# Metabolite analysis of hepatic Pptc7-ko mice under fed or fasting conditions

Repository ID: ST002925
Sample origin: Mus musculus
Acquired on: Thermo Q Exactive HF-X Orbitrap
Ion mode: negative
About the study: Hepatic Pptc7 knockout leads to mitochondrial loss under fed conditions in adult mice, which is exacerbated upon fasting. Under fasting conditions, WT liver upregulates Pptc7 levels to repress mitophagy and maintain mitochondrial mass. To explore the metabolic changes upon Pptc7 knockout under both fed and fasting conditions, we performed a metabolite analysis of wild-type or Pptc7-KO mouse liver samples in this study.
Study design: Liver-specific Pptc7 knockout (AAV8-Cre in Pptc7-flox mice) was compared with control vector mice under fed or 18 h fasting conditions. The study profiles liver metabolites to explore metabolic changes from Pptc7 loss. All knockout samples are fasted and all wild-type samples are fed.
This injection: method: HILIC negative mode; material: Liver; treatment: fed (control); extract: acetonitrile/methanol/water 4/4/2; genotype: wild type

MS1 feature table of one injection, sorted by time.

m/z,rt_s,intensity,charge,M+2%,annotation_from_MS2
112.985,6,7.6e6,-,-,
310.902,17,2.3e7,-,-,
314.928,17,7.6e6,-,-,
401.172,22,9.5e6,1,4,
521.266,22,6.3e6,1,6,
141.016,22,5.9e7,-,-,
155.001,22,4.5e7,-,-,
143.991,22,8.3e6,-,-,
82.953,22,6.9e6,-,-,
89.023,22,6.8e6,-,-,
328.071,25,1.9e7,1,13,
379.216,25,1.1e7,1,-,
473.282,25,4.2e7,1,12,
220.083,25,5.5e6,-,-,
238.072,26,1.7e7,1,-,C11H12NO5-
321.210,26,1.4e7,1,-,
265.148,26,9.8e8,1,4,
465.304,26,3.6e8,1,2,
293.179,26,2.1e8,1,4,
309.174,26,1.5e8,1,-,
337.205,26,3.3e7,1,-,
463.289,26,2.3e7,1,-,
381.231,26,2.2e7,1,-,
328.054,26,1.3e7,-,-,
477.304,26,1.0e7,1,-,
479.320,26,9.2e6,1,-,
485.281,26,8.6e6,1,-,
347.151,26,8.3e6,-,-,
350.125,26,6.2e6,-,-,
264.867,26,6.0e6,-,-,
279.163,26,5.3e6,-,-,
547.307,26,4.9e6,1,-,
353.200,27,8.7e7,1,3,
425.258,27,1.1e7,-,-,
224.056,27,5.5e6,-,-,
409.226,27,1.1e8,1,3,
339.200,27,1.1e8,1,4,
437.258,27,4.0e7,1,-,
397.226,27,3.8e7,1,-,
335.059,27,2.8e7,1,-,
